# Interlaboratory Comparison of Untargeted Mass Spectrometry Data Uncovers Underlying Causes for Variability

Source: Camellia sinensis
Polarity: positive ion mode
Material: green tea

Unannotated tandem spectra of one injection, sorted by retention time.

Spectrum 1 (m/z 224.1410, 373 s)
# m/z, intensidade
79.0539, 0.10
93.0706, 0.32
101.9506, 0.12
119.0490, 0.04
121.0658, 0.29
165.0547, 1.00
166.0588, 0.10

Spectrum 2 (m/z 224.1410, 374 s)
# m/z, intensidade
79.0553, 0.06
93.0698, 0.25
100.1140, 0.04
101.9505, 0.13
119.0492, 0.05
121.0657, 0.28
165.0558, 1.00
166.0590, 0.10

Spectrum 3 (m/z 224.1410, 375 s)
# m/z, intensidade
58.0660, 0.05
79.0543, 0.07
93.0701, 0.34
100.1127, 0.06
101.9502, 0.19
119.0501, 0.06
121.0650, 0.28
122.0698, 0.05
165.0551, 1.00
166.0570, 0.08

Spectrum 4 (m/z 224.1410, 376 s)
# m/z, intensidade
79.0534, 0.07
93.0704, 0.44
100.1129, 0.06
101.9498, 0.18
119.0496, 0.06
121.0648, 0.34
142.9778, 0.04
165.0549, 1.00
166.0602, 0.17

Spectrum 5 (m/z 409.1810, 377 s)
# m/z, intensidade
69.0678, 0.83
109.0958, 0.52
136.1252, 0.51
137.1344, 0.36
147.1125, 0.91
149.1331, 0.72
199.1167, 0.37
211.0950, 0.45
218.1973, 0.83
224.1425, 0.45
242.1993, 0.50
253.1974, 1.00
261.0195, 0.44
270.2322, 0.43
272.2348, 0.49
285.2529, 0.41
293.2400, 0.43
327.1413, 0.38
352.8553, 0.48
369.1655, 0.40
371.1616, 0.43
390.7136, 0.51

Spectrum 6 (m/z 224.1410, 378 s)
# m/z, intensidade
79.0551, 0.09
93.0703, 0.35
101.9502, 0.18
121.0661, 0.34
165.0554, 1.00
166.0591, 0.10

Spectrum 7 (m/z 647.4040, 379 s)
# m/z, intensidade
200.1071, 0.09
233.1161, 0.09
245.0309, 0.08
259.1638, 0.07
275.2721, 0.09
337.2426, 0.17
358.8554, 0.09
400.1396, 0.11
407.3764, 0.10
453.3327, 1.00
454.3317, 0.23
455.2113, 0.15
455.3351, 0.08
469.0050, 0.09
469.3325, 0.12
471.3510, 0.13
479.1074, 0.09
499.3679, 0.12
538.7162, 0.12
565.1133, 0.08
566.1115, 0.11
617.3360, 0.08

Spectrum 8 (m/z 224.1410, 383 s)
# m/z, intensidade
79.0543, 0.06
93.0707, 0.34
100.1122, 0.07
101.9508, 0.15
119.0490, 0.05
121.0653, 0.36
165.0549, 1.00
166.0570, 0.09

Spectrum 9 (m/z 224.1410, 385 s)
# m/z, intensidade
79.0544, 0.12
93.0706, 0.32
100.1127, 0.07
101.9503, 0.18
119.0497, 0.05
121.0654, 0.37
165.0548, 1.00
166.0605, 0.10

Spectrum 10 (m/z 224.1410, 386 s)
# m/z, intensidade
79.0545, 0.07
93.0702, 0.32
100.1133, 0.05
101.9510, 0.18
121.0653, 0.29
165.0557, 1.00
166.0597, 0.12
186.1865, 0.05

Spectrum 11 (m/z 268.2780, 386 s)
# m/z, intensidade
83.0864, 0.38
109.0650, 0.36
109.1057, 1.00
119.0501, 0.74
119.0841, 0.38
123.1160, 0.45
143.1186, 0.35
149.0916, 0.25
159.0856, 0.37
166.0694, 0.30
185.0895, 0.40
189.1629, 0.33
193.0882, 0.43
194.0371, 0.30
209.1126, 0.31
223.2034, 0.33
226.0913, 0.29
227.0625, 0.30
228.1125, 0.33
229.1012, 0.35
251.2027, 0.35
255.2343, 0.36

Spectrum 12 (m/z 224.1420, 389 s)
# m/z, intensidade
79.0552, 0.07
93.0704, 0.33
100.1108, 0.04
101.9512, 0.16
121.0653, 0.28
165.0557, 1.00
166.0572, 0.12

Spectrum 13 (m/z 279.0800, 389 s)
# m/z, intensidade
81.0695, 0.27
95.0846, 0.24
96.0878, 0.37
105.0713, 0.17
109.1021, 0.43
121.0973, 0.19
123.1178, 0.16
154.9042, 0.39
156.8921, 0.45
159.1162, 0.18
171.0917, 0.15
177.9182, 0.23
195.9297, 0.65
195.9437, 0.15
196.9341, 0.19
197.9267, 1.00
198.9307, 0.15
201.0439, 0.50
201.0535, 0.17
213.9367, 0.14
258.1778, 0.15
261.2280, 0.17

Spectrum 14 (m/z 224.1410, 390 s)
# m/z, intensidade
58.0648, 0.04
79.0538, 0.06
93.0705, 0.22
94.0746, 0.06
101.9501, 0.14
121.0651, 0.29
122.0683, 0.05
165.0556, 1.00
166.0593, 0.09

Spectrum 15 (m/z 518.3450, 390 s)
# m/z, intensidade
147.1177, 0.12
161.1336, 0.08
171.1027, 0.08
173.1437, 0.04
184.0728, 1.00
185.0782, 0.10
227.1276, 0.10
245.1321, 0.09
245.1533, 0.06
259.2034, 0.14
315.2258, 0.04
333.2412, 0.09
335.2585, 0.08
422.2617, 0.05
481.1738, 0.07
500.3161, 0.05
503.3460, 0.04

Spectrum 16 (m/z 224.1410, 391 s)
# m/z, intensidade
60.0823, 0.05
79.0539, 0.13
91.0532, 0.04
93.0702, 0.36
100.1108, 0.05
101.9502, 0.17
121.0648, 0.33
122.0735, 0.05
165.0548, 1.00
166.0575, 0.13

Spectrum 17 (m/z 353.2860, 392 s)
# m/z, intensidade
81.0702, 0.05
95.0859, 0.12
109.1012, 0.11
121.1005, 0.14
123.1178, 0.12
135.1165, 0.06
137.1334, 0.07
149.1327, 0.11
159.1176, 0.07
161.1327, 0.06
163.1485, 0.12
173.1345, 0.08
233.2298, 0.05
243.2110, 0.22
261.2207, 1.00
262.2257, 0.21
263.2298, 0.04
279.2280, 0.05
335.2569, 0.10

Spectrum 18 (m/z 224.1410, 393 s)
# m/z, intensidade
79.0556, 0.06
91.0542, 0.08
93.0705, 0.46
94.0736, 0.04
100.1129, 0.07
101.9506, 0.18
119.0496, 0.05
121.0669, 0.30
165.0547, 1.00
166.0574, 0.14

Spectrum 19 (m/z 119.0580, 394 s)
# m/z, intensidade
58.0650, 0.21
59.0729, 0.19
63.8976, 0.06
72.0797, 0.12
77.0379, 0.79
78.0333, 0.06
78.0433, 0.09
79.0516, 0.11
82.0681, 0.06
91.0550, 1.00
92.0501, 0.08
92.0622, 0.05
103.9915, 0.10
104.0626, 0.07

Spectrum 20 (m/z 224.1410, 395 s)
# m/z, intensidade
79.0547, 0.06
93.0701, 0.36
101.9505, 0.15
119.0524, 0.05
121.0642, 0.34
165.0549, 1.00
166.0600, 0.14

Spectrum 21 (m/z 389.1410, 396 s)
# m/z, intensidade
149.0235, 1.00
167.0374, 0.21
180.1129, 0.08
196.1167, 0.06
199.1466, 0.09
207.1100, 0.06
211.1434, 0.08
234.0061, 0.07
249.0829, 0.07
249.8795, 0.09
252.8804, 0.17
278.2214, 0.06
288.0371, 0.07
305.2186, 0.06
326.0684, 0.12
330.2178, 0.07
333.1953, 0.11
349.1279, 0.08
349.1528, 0.07
359.0746, 0.26
371.3019, 0.07
374.0968, 0.20

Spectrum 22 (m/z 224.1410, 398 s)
# m/z, intensidade
79.0549, 0.07
93.0704, 0.28
94.0731, 0.04
101.9511, 0.15
119.0495, 0.04
121.0650, 0.24
165.0549, 1.00
166.0577, 0.11

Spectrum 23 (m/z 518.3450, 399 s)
# m/z, intensidade
86.0965, 0.05
104.1076, 0.73
105.1078, 0.06
184.0738, 1.00
251.1616, 0.07
500.3141, 0.29
501.3113, 0.08

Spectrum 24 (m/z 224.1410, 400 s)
# m/z, intensidade
60.0812, 0.04
79.0538, 0.08
91.0542, 0.04
93.0700, 0.35
100.1140, 0.08
101.9511, 0.20
119.0499, 0.07
121.0658, 0.32
165.0555, 1.00
166.0567, 0.08

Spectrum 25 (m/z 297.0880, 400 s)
# m/z, intensidade
83.0848, 0.13
197.9685, 0.07
214.9952, 1.00
215.9961, 0.13
216.9925, 0.11

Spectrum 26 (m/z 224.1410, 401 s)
# m/z, intensidade
58.0653, 0.05
79.0545, 0.05
93.0711, 0.30
101.9511, 0.12
121.0653, 0.30
165.0552, 1.00
166.0567, 0.11

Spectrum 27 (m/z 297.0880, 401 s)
# m/z, intensidade
83.0851, 0.20
121.1040, 0.04
125.0948, 0.04
131.0522, 0.07
138.1413, 0.04
141.9432, 0.05
168.1039, 0.06
197.9670, 0.12
214.9953, 1.00
215.9979, 0.20
216.9813, 0.15
216.9956, 0.08
233.1193, 0.05
240.2384, 0.05
256.2646, 0.11
258.2790, 0.08
259.2891, 0.07
279.2264, 0.07
279.2408, 0.07
282.2770, 0.09

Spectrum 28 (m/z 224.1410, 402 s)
# m/z, intensidade
58.0656, 0.04
79.0537, 0.10
93.0710, 0.28
101.9507, 0.17
119.0506, 0.04
121.0657, 0.29
165.0551, 1.00
166.0585, 0.10

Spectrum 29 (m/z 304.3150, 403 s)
# m/z, intensidade
91.0554, 0.53
92.0586, 0.05
139.0400, 0.10
212.2380, 1.00
213.2387, 0.12
213.2473, 0.06

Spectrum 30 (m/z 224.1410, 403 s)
# m/z, intensidade
79.0533, 0.07
93.0697, 0.35
100.1113, 0.06
101.9506, 0.12
119.0471, 0.05
121.0657, 0.33
165.0555, 1.00
166.0593, 0.11

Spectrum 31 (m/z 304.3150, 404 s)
# m/z, intensidade
58.0648, 0.06
91.0541, 0.43
109.1002, 0.04
139.0401, 0.12
212.2381, 1.00
213.2421, 0.11
287.1668, 0.04

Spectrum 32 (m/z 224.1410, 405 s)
# m/z, intensidade
60.0808, 0.04
79.0545, 0.07
93.0697, 0.46
100.1145, 0.04
101.9503, 0.20
119.0494, 0.05
121.0658, 0.27
138.9749, 0.05
141.9372, 0.04
165.0548, 1.00
166.0582, 0.13
182.9608, 0.04

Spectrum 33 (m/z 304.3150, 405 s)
# m/z, intensidade
91.0553, 0.61
92.0568, 0.14
100.1146, 0.05
129.0698, 0.05
135.0828, 0.08
139.0401, 0.26
212.2369, 1.00
213.2435, 0.17
233.1481, 0.05
255.2193, 0.09

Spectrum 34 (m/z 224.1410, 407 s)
# m/z, intensidade
58.0657, 0.04
79.0540, 0.08
93.0698, 0.28
100.1074, 0.06
101.9496, 0.14
121.0657, 0.36
165.0559, 1.00
166.0577, 0.12
182.9636, 0.04

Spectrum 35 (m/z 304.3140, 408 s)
# m/z, intensidade
91.0545, 0.33
92.0561, 0.07
119.0859, 0.05
139.0394, 0.23
139.0487, 0.05
195.0604, 0.05
201.0512, 0.05
201.1703, 0.06
212.2367, 1.00
213.2385, 0.08
224.0791, 0.04
239.8904, 0.07
264.8295, 0.05
285.2189, 0.04
287.1552, 0.10

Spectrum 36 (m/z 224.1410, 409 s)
# m/z, intensidade
79.0536, 0.05
93.0703, 0.30
101.9507, 0.13
121.0653, 0.28
165.0551, 1.00
166.0598, 0.07

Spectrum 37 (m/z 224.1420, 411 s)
# m/z, intensidade
79.0542, 0.12
93.0705, 0.36
101.9507, 0.17
121.0653, 0.25
138.9697, 0.05
165.0553, 1.00
166.0592, 0.08

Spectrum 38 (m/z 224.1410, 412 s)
# m/z, intensidade
58.0648, 0.05
79.0544, 0.05
93.0701, 0.30
100.1120, 0.04
101.9508, 0.18
119.0508, 0.05
121.0652, 0.35
165.0550, 1.00
166.0601, 0.11

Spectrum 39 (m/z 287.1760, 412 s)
# m/z, intensidade
93.0704, 0.06
95.0875, 0.12
109.1022, 0.07
121.1071, 0.07
123.0465, 0.15
133.1044, 0.06
139.0406, 0.29
145.0988, 0.07
161.0941, 0.07
163.0437, 0.12
166.9747, 0.09
171.0857, 0.06
175.1474, 0.08
185.0999, 0.08
227.0993, 0.06
227.1420, 1.00
227.9617, 0.07
228.1452, 0.34
247.0336, 0.09
249.0497, 0.44
269.1890, 0.10
271.2469, 0.14

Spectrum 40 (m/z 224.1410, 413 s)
# m/z, intensidade
58.0652, 0.04
79.0524, 0.08
93.0705, 0.38
100.1126, 0.05
101.9501, 0.18
119.0502, 0.06
121.0642, 0.28
165.0558, 1.00
166.0597, 0.07

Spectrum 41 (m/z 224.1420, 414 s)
# m/z, intensidade
79.0536, 0.06
93.0704, 0.29
101.9502, 0.15
119.0518, 0.05
121.0656, 0.29
165.0551, 1.00
166.0579, 0.13

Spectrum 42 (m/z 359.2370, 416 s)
# m/z, intensidade
95.0900, 0.01
113.0497, 0.01
137.1303, 0.01
164.9332, 0.01
169.0244, 0.01
169.9913, 0.02
176.1162, 0.01
191.1013, 0.01
207.0989, 0.01
218.8566, 0.01
227.2052, 0.01
236.8501, 0.05
239.1286, 0.03
249.1308, 0.01
251.2402, 0.01
268.2221, 0.01
273.2104, 0.01
304.0412, 0.01
319.1231, 0.01
341.1760, 0.01
344.0818, 0.01
359.2395, 1.00

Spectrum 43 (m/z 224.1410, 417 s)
# m/z, intensidade
58.0637, 0.05
79.0546, 0.13
91.0539, 0.05
93.0700, 0.29
101.9504, 0.14
119.0494, 0.04
121.0652, 0.27
165.0558, 1.00
166.0584, 0.09
207.0319, 0.08
208.0336, 0.05

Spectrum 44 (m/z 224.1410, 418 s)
# m/z, intensidade
79.0547, 0.05
93.0704, 0.40
100.1115, 0.09
101.9504, 0.13
121.0642, 0.26
122.0703, 0.06
165.0556, 1.00
166.0598, 0.09
207.0315, 0.07
208.0330, 0.04

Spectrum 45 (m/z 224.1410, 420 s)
# m/z, intensidade
79.0544, 0.09
93.0709, 0.34
100.1125, 0.05
101.9502, 0.15
121.0654, 0.32
165.0562, 1.00
166.0582, 0.14

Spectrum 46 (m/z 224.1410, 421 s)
# m/z, intensidade
58.0644, 0.04
60.0825, 0.05
79.0544, 0.06
93.0698, 0.38
100.1134, 0.06
101.9504, 0.16
119.0498, 0.04
121.0649, 0.39
137.9658, 0.04
165.0555, 1.00
166.0573, 0.11

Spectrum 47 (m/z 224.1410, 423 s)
# m/z, intensidade
60.0802, 0.04
79.0543, 0.07
93.0695, 0.27
101.9501, 0.12
121.0663, 0.30
144.1416, 0.05
165.0553, 1.00
166.0583, 0.10

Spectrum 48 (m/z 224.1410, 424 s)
# m/z, intensidade
79.0535, 0.07
93.0706, 0.32
101.9512, 0.12
121.0651, 0.30
144.1399, 0.25
165.0555, 1.00
166.0592, 0.11

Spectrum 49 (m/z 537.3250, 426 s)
# m/z, intensidade
79.0535, 0.28
109.1034, 0.30
151.1127, 0.30
175.1491, 0.29
182.1008, 0.30
217.0993, 0.31
221.1218, 0.36
305.0956, 0.34
343.1368, 0.38
347.2284, 0.40
384.2384, 0.28
407.1418, 0.34
407.3348, 0.29
455.0550, 0.73
455.0724, 0.73
455.1859, 0.32
456.0690, 0.57
457.0619, 1.00
457.0952, 0.46
497.3166, 0.82
497.3319, 0.39
522.3399, 0.35

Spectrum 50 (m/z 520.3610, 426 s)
# m/z, intensidade
104.1079, 0.55
105.1088, 0.04
184.0735, 1.00
185.0766, 0.05
481.3285, 0.07
502.3288, 0.26
503.3329, 0.07

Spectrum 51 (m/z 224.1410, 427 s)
# m/z, intensidade
79.0542, 0.09
93.0701, 0.37
101.9510, 0.09
119.0499, 0.04
121.0658, 0.27
165.0556, 1.00
166.0576, 0.07

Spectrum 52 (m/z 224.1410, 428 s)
# m/z, intensidade
58.0662, 0.06
79.0546, 0.13
93.0701, 0.36
101.9510, 0.15
119.0493, 0.05
121.0652, 0.27
165.0552, 1.00
166.0594, 0.13

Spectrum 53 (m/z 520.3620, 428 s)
# m/z, intensidade
104.1094, 0.41
184.0735, 1.00
185.0772, 0.05
227.1307, 0.06
277.1305, 0.04
343.1201, 0.04
343.1391, 0.07
398.1161, 0.14
479.3209, 0.09
481.2471, 0.04
481.3214, 0.07
502.3254, 0.32
503.3618, 0.04

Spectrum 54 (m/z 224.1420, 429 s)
# m/z, intensidade
79.0553, 0.09
93.0702, 0.26
101.9500, 0.10
119.0484, 0.04
121.0657, 0.20
165.0551, 1.00
166.0594, 0.09

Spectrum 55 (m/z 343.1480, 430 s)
# m/z, intensidade
88.0766, 0.45
91.0527, 0.07
106.0873, 0.16
107.0854, 0.09
129.0524, 0.05
149.1304, 0.04
156.1425, 0.06
165.0688, 0.05
181.8444, 0.05
211.2029, 0.05
222.9698, 0.22
235.0342, 0.05
240.2335, 1.00
241.2394, 0.25
254.2491, 0.05
267.0564, 0.05
267.0989, 0.05
276.1127, 0.06
283.1704, 0.18
283.2693, 0.34
303.0598, 0.11
306.2481, 0.05

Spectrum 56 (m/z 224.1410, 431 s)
# m/z, intensidade
79.0542, 0.08
93.0704, 0.32
101.9500, 0.11
119.0497, 0.07
121.0657, 0.30
165.0550, 1.00
166.0583, 0.09

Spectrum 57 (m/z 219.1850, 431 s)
# m/z, intensidade
58.0659, 0.08
92.0507, 0.07
93.0700, 0.07
109.0679, 0.07
109.1012, 0.10
118.9214, 0.18
119.0479, 0.13
135.0452, 0.10
135.0825, 0.12
135.1178, 0.22
136.9308, 1.00
137.0982, 0.29
145.1014, 0.07
159.1134, 0.14
163.0378, 0.07
163.1142, 0.06
176.1226, 0.09
177.9575, 0.10
178.1244, 0.30
201.1633, 0.13
202.1681, 0.07
203.1484, 0.07

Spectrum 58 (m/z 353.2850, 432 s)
# m/z, intensidade
81.0706, 0.09
95.0855, 0.11
107.0854, 0.06
109.1014, 0.09
121.1021, 0.09
123.1163, 0.11
133.1023, 0.05
135.1177, 0.12
137.1334, 0.06
145.1027, 0.06
147.1178, 0.06
149.1323, 0.11
159.1179, 0.09
161.1330, 0.06
163.1479, 0.10
173.1320, 0.11
187.1482, 0.07
233.2302, 0.05
243.2101, 0.25
261.2214, 1.00
262.2242, 0.20
335.2567, 0.08

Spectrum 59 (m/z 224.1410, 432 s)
# m/z, intensidade
58.0654, 0.04
79.0536, 0.08
93.0699, 0.30
101.9512, 0.08
119.0496, 0.05
121.0655, 0.28
165.0555, 1.00
166.0583, 0.09

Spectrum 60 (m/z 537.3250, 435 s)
# m/z, intensidade
95.0488, 0.30
107.0846, 0.28
117.0581, 0.19
129.0909, 0.20
131.0457, 0.20
137.0195, 0.22
145.1021, 0.26
248.1671, 0.25
275.1971, 0.19
283.0708, 0.25
351.2550, 0.21
376.0911, 0.22
377.1915, 0.30
415.1211, 0.36
430.2364, 0.20
457.0720, 1.00
475.0778, 0.21
496.2703, 0.20
497.3186, 0.34
497.3431, 0.31
501.1813, 0.21
522.7651, 0.19

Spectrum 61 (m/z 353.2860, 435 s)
# m/z, intensidade
103.0768, 0.04
119.0482, 0.09
135.1174, 0.09
163.0381, 0.05
173.1344, 0.05
187.1128, 1.00
188.1116, 0.08
199.1154, 0.08
213.1299, 0.05
227.1458, 0.05
243.2152, 0.08
261.2208, 0.34
262.2207, 0.06
269.1919, 0.13
296.2945, 0.12
315.1964, 0.85
335.2557, 0.05

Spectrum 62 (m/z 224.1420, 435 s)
# m/z, intensidade
79.0547, 0.11
93.0701, 0.34
100.1123, 0.05
101.9506, 0.12
119.0505, 0.07
121.0657, 0.31
165.0555, 1.00
166.0594, 0.07

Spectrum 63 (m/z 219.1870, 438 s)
# m/z, intensidade
81.0704, 0.14
93.0678, 0.07
107.0863, 0.10
109.1014, 0.11
111.0794, 0.08
118.9212, 0.16
119.0498, 0.33
121.0636, 0.09
121.0993, 0.09
123.1167, 0.08
135.0824, 0.09
135.1158, 0.11
136.9320, 1.00
145.0990, 0.19
149.0961, 0.27
161.1310, 0.12
163.0387, 0.22
163.1128, 0.35
177.1655, 0.08
178.1227, 0.31
201.1618, 0.09
203.1369, 0.09
